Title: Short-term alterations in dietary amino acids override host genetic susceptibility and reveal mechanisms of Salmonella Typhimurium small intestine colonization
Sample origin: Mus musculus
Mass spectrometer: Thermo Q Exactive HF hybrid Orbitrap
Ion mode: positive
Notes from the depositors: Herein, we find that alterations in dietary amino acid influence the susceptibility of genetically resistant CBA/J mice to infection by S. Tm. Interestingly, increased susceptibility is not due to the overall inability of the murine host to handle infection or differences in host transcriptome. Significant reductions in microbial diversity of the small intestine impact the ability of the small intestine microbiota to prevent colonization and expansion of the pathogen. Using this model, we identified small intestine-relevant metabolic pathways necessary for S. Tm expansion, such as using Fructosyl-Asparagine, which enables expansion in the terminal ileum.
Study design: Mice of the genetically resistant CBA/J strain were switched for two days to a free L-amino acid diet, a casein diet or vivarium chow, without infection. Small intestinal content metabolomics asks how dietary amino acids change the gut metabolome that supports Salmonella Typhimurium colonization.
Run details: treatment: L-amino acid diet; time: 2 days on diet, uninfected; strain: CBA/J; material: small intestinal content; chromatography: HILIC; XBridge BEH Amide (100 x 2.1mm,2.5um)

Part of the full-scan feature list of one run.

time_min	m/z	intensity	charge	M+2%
8.85	328.106	3.4e6	-	-
8.85	308.091	1.9e6	1	4
8.85	326.182	7.8e5	1	-
8.85	130.050	7.4e5	-	-
8.85	756.729	5.2e5	3	-
8.86	274.187	3.2e6	1	-
8.86	304.161	6.3e5	1	-
8.86	560.301	6.2e5	2	-
8.86	272.135	1.9e6	1	-
8.86	331.234	6.4e5	-	-
8.87	205.082	2.1e6	1	-
8.87	564.314	2.4e6	1	6
8.87	190.163	1.5e6	1	-
8.88	347.229	9.7e5	1	-
8.88	360.150	2.6e6	1	3
8.88	544.316	5.2e5	2	-
8.89	170.092	1.3e6	-	-
8.89	981.979	5.0e5	1	-
8.90	234.108	1.3e6	1	-
8.90	374.240	2.9e6	1	-
8.90	442.192	2.1e6	-	-
8.90	293.134	1.7e6	-	-
8.90	415.193	1.6e6	1	-
8.90	982.480	4.4e5	2	-
8.91	249.108	1.3e6	1	-
8.92	259.140	1.7e6	1	-
8.92	444.258	8.3e5	1	-
8.92	383.204	6.1e5	1	-
8.92	831.251	4.7e5	-	-
8.93	871.946	1.1e6	2	-
8.93	258.108	8.1e5	-	-
8.93	347.156	5.9e5	1	-
8.93	373.244	5.4e5	-	-
8.93	909.970	5.3e5	2	-
8.93	257.124	6.6e5	1	-
8.93	831.652	5.2e5	-	-
8.93	264.119	4.4e5	-	-
8.93	370.098	7.9e5	1	-
8.93	831.451	5.4e5	-	-
8.94	336.140	4.8e5	-	-
8.94	317.218	7.3e5	1	-
8.94	242.113	5.6e5	-	-
8.94	97.029	5.1e5	-	-
8.95	134.045	1.6e6	-	-
8.95	127.039	6.5e5	-	-
8.95	85.029	5.2e5	-	-
8.96	325.113	1.7e6	-	-
8.96	343.123	1.0e6	1	-
8.96	189.171	8.9e5	-	-
8.96	432.282	6.9e5	1	-
8.96	725.827	6.1e5	2	-
8.96	310.176	5.8e5	-	-
8.96	552.301	4.5e5	2	-
8.96	527.158	2.1e6	1	5
8.96	505.176	1.0e6	1	-
8.96	772.271	4.7e5	1	-
8.97	72.081	1.8e6	-	-
8.97	305.145	8.0e5	-	-
8.98	89.108	9.7e5	-	-
8.98	425.239	8.9e5	1	-
8.98	303.203	5.9e5	-	-
8.98	335.156	4.9e5	1	-
9.00	531.314	1.0e6	-	-
9.00	485.235	6.2e5	1	-
9.00	375.235	1.9e6	1	-
9.00	319.125	7.7e5	-	-
9.00	476.271	6.5e5	1	-
9.00	586.853	5.8e5	2	-
9.00	389.690	4.6e5	-	-
9.01	161.129	2.7e6	1	-
9.01	144.102	7.7e5	-	-
9.01	389.167	4.6e5	1	-
9.01	364.121	9.2e5	1	-
9.02	255.065	7.9e5	1	-
9.03	161.129	2.5e6	-	-
9.03	403.255	1.6e6	1	-
9.03	276.192	5.9e5	-	-
9.04	238.092	3.7e6	-	-
9.05	290.084	4.8e5	-	-
9.05	301.169	4.4e5	2	-
9.06	193.082	1.1e6	-	-
9.06	232.082	8.9e5	-	-
9.06	202.071	7.7e5	1	-
9.06	184.073	9.4e5	-	-
9.06	361.208	6.6e5	-	-
9.06	356.193	4.8e5	-	-
9.07	193.082	1.2e6	-	-
9.07	234.108	1.5e6	1	-
9.07	262.103	8.5e5	1	-
9.08	332.095	1.1e6	1	-
9.08	670.856	8.0e5	2	-
9.08	492.192	6.8e5	1	-
9.08	273.175	6.7e5	-	-
9.08	491.225	5.9e5	1	-
9.08	190.082	5.7e5	-	-
9.08	371.229	5.2e5	1	-
9.08	361.244	4.5e5	-	-
9.09	156.077	1.0e6	-	-
9.09	820.868	6.0e5	2	-
9.09	750.883	1.9e6	2	-
